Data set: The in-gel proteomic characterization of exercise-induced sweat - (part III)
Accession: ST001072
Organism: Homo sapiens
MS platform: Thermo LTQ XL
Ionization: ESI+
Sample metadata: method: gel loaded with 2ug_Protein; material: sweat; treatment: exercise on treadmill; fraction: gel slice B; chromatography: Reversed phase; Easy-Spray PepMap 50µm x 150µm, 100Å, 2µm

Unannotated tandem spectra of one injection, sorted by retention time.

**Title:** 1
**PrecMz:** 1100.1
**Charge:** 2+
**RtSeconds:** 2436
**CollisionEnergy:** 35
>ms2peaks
1) 729.5, 100.0
2) 998.8, 84.4
3) 1033.2, 47.8
4) 1040.5, 72.5
5) 1067.5, 50.3
6) 1081.1, 49.6
7) 1081.7, 78.3
8) 1082.7, 41.4
9) 1159.8, 41.4
10) 1260.6, 64.5
11) 1373.7, 60.3
12) 1470.7, 64.4
13) 1781.9, 94.9
14) 1868.8, 34.1

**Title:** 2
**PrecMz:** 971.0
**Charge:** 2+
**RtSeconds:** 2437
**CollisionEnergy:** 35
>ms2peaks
1) 821.4, 23.4
2) 839.8, 32.7
3) 848.6, 54.2
4) 878.5, 62.7
5) 896.3, 45.5
6) 897.0, 36.0
7) 905.1, 100.0
8) 950.5, 31.6
9) 952.6, 21.9
10) 953.8, 60.5
11) 1063.5, 33.2
12) 1120.6, 52.1
13) 1160.0, 19.2
14) 1548.9, 23.1

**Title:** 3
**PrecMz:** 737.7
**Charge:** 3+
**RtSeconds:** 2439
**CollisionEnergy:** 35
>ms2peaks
1) 403.3, 65.1
2) 561.0, 67.5
3) 663.4, 67.6
4) 711.1, 100.0
5) 726.5, 85.0
6) 766.6, 63.9
7) 791.5, 61.4
8) 878.5, 56.8
9) 905.1, 98.7
10) 962.3, 49.2
11) 998.1, 47.9
12) 1024.4, 48.1
13) 1033.0, 83.4
14) 1033.6, 85.3

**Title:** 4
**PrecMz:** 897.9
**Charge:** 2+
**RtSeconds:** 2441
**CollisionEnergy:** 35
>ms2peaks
1) 447.3, 20.7
2) 633.5, 10.4
3) 690.4, 39.0
4) 774.1, 10.9
5) 777.4, 100.0
6) 880.2, 31.6
7) 982.4, 7.2
8) 1000.5, 39.6
9) 1003.7, 10.5
10) 1018.4, 15.5
11) 1087.4, 14.1
12) 1105.5, 6.8
13) 1330.5, 16.0
14) 1348.7, 10.5

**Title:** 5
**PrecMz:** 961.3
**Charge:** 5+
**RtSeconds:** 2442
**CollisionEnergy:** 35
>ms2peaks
1) 702.4, 4.9
2) 746.7, 4.7
3) 903.4, 24.8
4) 911.3, 7.1
5) 933.5, 4.3
6) 944.4, 4.3
7) 1076.3, 4.0
8) 1144.2, 11.4
9) 1148.1, 9.7
10) 1148.9, 18.6
11) 1203.6, 8.8
12) 1204.2, 100.0
13) 1304.1, 10.7

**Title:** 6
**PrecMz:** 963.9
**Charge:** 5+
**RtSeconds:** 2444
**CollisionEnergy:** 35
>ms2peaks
1) 746.5, 7.2
2) 903.3, 40.6
3) 911.4, 10.8
4) 942.4, 7.8
5) 945.5, 9.4
6) 946.5, 16.0
7) 947.6, 9.3
8) 1082.8, 8.3
9) 1147.8, 13.9
10) 1152.0, 23.9
11) 1203.5, 31.7
12) 1204.2, 100.0
13) 1270.7, 9.3
14) 1308.7, 12.6

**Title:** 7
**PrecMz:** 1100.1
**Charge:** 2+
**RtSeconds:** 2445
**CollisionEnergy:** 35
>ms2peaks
1) 418.2, 48.0
2) 729.5, 100.0
3) 998.9, 43.9
4) 1040.6, 76.2
5) 1081.7, 42.2
6) 1082.6, 40.4
7) 1085.6, 39.2
8) 1260.7, 81.1
9) 1373.7, 72.9
10) 1470.6, 78.6
11) 1471.8, 36.5
12) 1781.9, 80.7
13) 1782.9, 39.4
14) 1868.8, 37.1

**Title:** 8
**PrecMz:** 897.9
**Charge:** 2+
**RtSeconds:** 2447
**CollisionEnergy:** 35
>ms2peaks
1) 447.3, 23.2
2) 633.4, 12.7
3) 690.4, 39.7
4) 777.5, 100.0
5) 778.5, 25.6
6) 879.9, 13.5
7) 880.6, 23.4
8) 1000.5, 40.4
9) 1001.5, 11.4
10) 1003.6, 11.5
11) 1018.4, 17.1
12) 1087.5, 12.7
13) 1330.6, 12.8
14) 1348.6, 11.6

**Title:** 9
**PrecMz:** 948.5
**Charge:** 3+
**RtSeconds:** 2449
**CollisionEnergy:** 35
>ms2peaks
1) 871.7, 100.0
2) 1073.3, 5.4
3) 1122.9, 6.4
4) 1180.4, 15.1
5) 1306.7, 19.2
6) 1307.4, 16.9

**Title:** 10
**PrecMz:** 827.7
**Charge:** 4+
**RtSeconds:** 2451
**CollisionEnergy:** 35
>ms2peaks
1) 758.5, 48.0
2) 773.3, 100.0
3) 780.5, 43.5
4) 808.9, 37.5
5) 809.6, 56.0
6) 810.5, 47.8
7) 813.9, 39.7
8) 815.7, 33.4
9) 816.6, 41.5
10) 873.9, 37.1
11) 944.3, 32.9
12) 1001.6, 68.5
13) 1002.4, 38.5
14) 1036.8, 33.9

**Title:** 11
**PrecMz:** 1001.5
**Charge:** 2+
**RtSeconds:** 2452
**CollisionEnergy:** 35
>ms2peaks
1) 758.5, 37.2
2) 829.8, 100.0
3) 845.5, 32.1
4) 932.6, 76.3
5) 933.7, 22.7
6) 944.0, 64.2
7) 944.8, 53.5
8) 983.4, 33.8
9) 984.3, 78.5
10) 1045.7, 67.7
11) 1046.7, 29.0
12) 1070.6, 25.1
13) 1187.7, 72.5
14) 1188.8, 34.9

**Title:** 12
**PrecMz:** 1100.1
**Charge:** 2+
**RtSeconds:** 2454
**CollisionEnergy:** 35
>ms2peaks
1) 418.3, 36.9
2) 729.4, 100.0
3) 828.5, 40.3
4) 1040.6, 65.8
5) 1067.5, 28.6
6) 1081.6, 38.7
7) 1082.5, 35.8
8) 1085.6, 38.3
9) 1260.8, 43.4
10) 1261.7, 27.4
11) 1373.8, 49.4
12) 1470.7, 66.1
13) 1781.9, 83.4
14) 1782.9, 50.6

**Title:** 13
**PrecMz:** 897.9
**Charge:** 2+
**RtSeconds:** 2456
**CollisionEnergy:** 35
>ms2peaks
1) 447.3, 21.6
2) 633.4, 12.4
3) 690.4, 37.3
4) 774.2, 8.4
5) 777.4, 100.0
6) 869.4, 8.1
7) 880.0, 22.8
8) 880.7, 7.6
9) 1000.4, 41.0
10) 1003.7, 11.6
11) 1018.5, 16.9
12) 1087.5, 11.7
13) 1330.5, 12.8
14) 1348.6, 8.7

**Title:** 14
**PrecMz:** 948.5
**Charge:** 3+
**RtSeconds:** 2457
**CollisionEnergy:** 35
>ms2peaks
1) 871.7, 100.0
2) 1122.9, 4.3
3) 1180.3, 15.8
4) 1306.7, 19.0
5) 1307.4, 15.9

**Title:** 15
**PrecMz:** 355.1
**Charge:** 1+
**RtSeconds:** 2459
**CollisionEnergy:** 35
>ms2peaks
1) 267.0, 100.0
2) 284.9, 14.4
3) 337.1, 6.1
4) 339.1, 4.6

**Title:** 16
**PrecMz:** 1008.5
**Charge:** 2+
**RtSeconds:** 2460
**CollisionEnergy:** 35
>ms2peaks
1) 758.4, 23.4
2) 836.9, 100.0
3) 845.5, 24.5
4) 932.6, 60.9
5) 951.2, 61.0
6) 951.8, 62.4
7) 971.6, 50.0
8) 990.7, 24.9
9) 991.5, 38.0
10) 1045.7, 58.1
11) 1046.7, 24.1
12) 1084.6, 29.1
13) 1201.7, 57.1
14) 1314.9, 25.2

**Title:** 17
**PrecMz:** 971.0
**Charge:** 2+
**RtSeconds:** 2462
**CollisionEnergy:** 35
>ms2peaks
1) 821.3, 25.7
2) 839.8, 51.3
3) 840.9, 25.1
4) 848.7, 58.3
5) 878.5, 66.7
6) 896.8, 85.6
7) 905.2, 100.0
8) 950.3, 44.8
9) 952.7, 27.1
10) 953.8, 59.4
11) 954.6, 26.2
12) 991.5, 36.7
13) 1063.5, 42.7
14) 1120.6, 69.9

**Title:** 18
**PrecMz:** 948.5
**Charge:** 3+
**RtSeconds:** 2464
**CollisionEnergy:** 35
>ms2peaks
1) 871.8, 100.0
2) 930.5, 4.8
3) 1122.9, 4.5
4) 1180.1, 8.2
5) 1180.7, 6.5
6) 1307.0, 31.9

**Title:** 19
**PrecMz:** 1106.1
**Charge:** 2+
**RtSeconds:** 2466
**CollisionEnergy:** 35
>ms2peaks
1) 779.4, 62.7
2) 878.5, 65.3
3) 956.8, 55.8
4) 991.7, 59.1
5) 1087.5, 66.9
6) 1088.6, 100.0
7) 1089.4, 52.9
8) 1091.6, 94.9
9) 1092.6, 57.3
10) 1220.6, 68.9
11) 1333.8, 83.4
12) 1432.8, 50.1
13) 1547.9, 90.5
14) 1548.8, 87.2

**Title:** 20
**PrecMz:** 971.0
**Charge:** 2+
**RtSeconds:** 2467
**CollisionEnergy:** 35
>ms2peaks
1) 839.8, 52.1
2) 848.7, 67.1
3) 878.5, 73.2
4) 879.6, 25.8
5) 896.3, 96.4
6) 897.2, 31.3
7) 905.2, 100.0
8) 950.5, 28.7
9) 952.5, 24.3
10) 953.8, 67.9
11) 954.7, 26.6
12) 991.5, 31.9
13) 1063.5, 44.9
14) 1120.7, 73.6

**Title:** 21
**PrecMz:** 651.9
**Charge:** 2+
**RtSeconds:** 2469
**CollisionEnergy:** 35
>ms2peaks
1) 357.2, 21.2
2) 390.1, 21.8
3) 529.5, 31.8
4) 606.8, 27.3
5) 612.3, 24.5
6) 623.4, 21.4
7) 632.1, 22.4
8) 633.4, 100.0
9) 634.4, 60.1
10) 635.4, 23.9
11) 636.4, 25.2
12) 642.3, 78.2
13) 643.2, 31.8
14) 1045.7, 24.9

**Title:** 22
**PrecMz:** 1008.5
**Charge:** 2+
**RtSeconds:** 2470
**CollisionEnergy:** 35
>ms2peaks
1) 758.4, 25.2
2) 836.6, 39.1
3) 837.2, 48.3
4) 845.6, 23.2
5) 932.6, 42.9
6) 951.4, 100.0
7) 971.5, 39.1
8) 990.6, 24.8
9) 991.5, 18.4
10) 1045.7, 46.9
11) 1046.8, 15.9
12) 1084.6, 25.6
13) 1201.7, 43.1
14) 1202.8, 30.4

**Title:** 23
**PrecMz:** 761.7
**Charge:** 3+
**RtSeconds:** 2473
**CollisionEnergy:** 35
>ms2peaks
1) 605.5, 33.2
2) 653.1, 26.9
3) 719.7, 25.8
4) 743.3, 29.1
5) 744.3, 66.0
6) 749.6, 34.7
7) 750.4, 100.0
8) 846.5, 25.6
9) 961.5, 69.6
10) 1003.9, 30.6
11) 1012.8, 37.9
12) 1060.4, 57.2
13) 1069.1, 82.8
14) 1069.8, 48.5

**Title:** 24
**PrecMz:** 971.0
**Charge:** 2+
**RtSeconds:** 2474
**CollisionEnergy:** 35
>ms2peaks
1) 821.3, 21.1
2) 840.1, 33.4
3) 848.6, 52.1
4) 878.6, 53.1
5) 896.4, 55.3
6) 897.1, 27.4
7) 905.3, 100.0
8) 950.3, 30.1
9) 953.9, 44.3
10) 991.6, 22.8
11) 1063.5, 30.7
12) 1120.6, 52.8
13) 1121.6, 20.7
14) 1548.8, 22.0

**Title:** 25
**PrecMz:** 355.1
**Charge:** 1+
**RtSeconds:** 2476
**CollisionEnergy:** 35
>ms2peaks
1) 267.0, 100.0
2) 284.8, 15.1
3) 337.0, 7.3

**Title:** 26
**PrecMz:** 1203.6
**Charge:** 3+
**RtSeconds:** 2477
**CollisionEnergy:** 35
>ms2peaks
1) 1147.5, 23.8
2) 1170.7, 20.3
3) 1171.6, 25.4
4) 1185.6, 45.3
5) 1186.7, 100.0
6) 1361.2, 35.9
7) 1404.6, 27.7
8) 1462.0, 51.8
9) 1553.0, 24.6
10) 1562.2, 69.9
11) 1611.1, 19.6
12) 1611.9, 23.2
13) 1667.1, 30.3
14) 1675.5, 19.4

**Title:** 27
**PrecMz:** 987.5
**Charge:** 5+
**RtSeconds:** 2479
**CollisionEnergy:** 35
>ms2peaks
1) 866.4, 19.9
2) 932.2, 61.1
3) 968.5, 20.4
4) 969.4, 36.8
5) 1051.2, 11.6
6) 1080.2, 34.1
7) 1126.4, 27.9
8) 1127.4, 12.3
9) 1183.8, 33.2
10) 1201.1, 32.5
11) 1207.7, 14.7
12) 1242.6, 100.0
13) 1371.6, 17.2
14) 1372.6, 15.0

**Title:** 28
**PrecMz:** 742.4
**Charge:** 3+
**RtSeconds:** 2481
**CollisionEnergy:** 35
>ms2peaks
1) 417.4, 54.2
2) 677.4, 90.9
3) 710.9, 100.0
4) 723.6, 81.3
5) 724.6, 70.3
6) 731.0, 50.7
7) 732.4, 40.8
8) 766.3, 77.5
9) 774.8, 43.9
10) 805.6, 89.2
11) 848.4, 53.0
12) 878.5, 65.4
13) 905.0, 62.7
14) 1033.0, 52.8

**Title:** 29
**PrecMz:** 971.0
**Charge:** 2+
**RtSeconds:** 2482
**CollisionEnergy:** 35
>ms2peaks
1) 839.8, 40.8
2) 848.4, 53.1
3) 878.5, 58.7
4) 896.3, 74.9
5) 905.0, 100.0
6) 952.4, 56.8
7) 953.5, 62.3
8) 991.5, 34.8
9) 1063.5, 44.4
10) 1120.6, 59.0
11) 1160.0, 24.2
12) 1215.0, 29.7
13) 1420.7, 27.8
14) 1549.0, 23.0

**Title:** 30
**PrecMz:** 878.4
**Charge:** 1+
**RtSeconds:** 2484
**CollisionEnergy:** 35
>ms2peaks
1) 650.4, 10.5
2) 664.5, 10.1
3) 692.4, 10.7
4) 761.4, 12.5
5) 763.6, 11.2
6) 765.5, 40.7
7) 779.5, 15.7
8) 833.4, 15.6
9) 842.6, 10.2
10) 843.6, 14.7
11) 850.5, 55.5
12) 859.6, 28.4
13) 860.5, 100.0
14) 861.4, 84.6
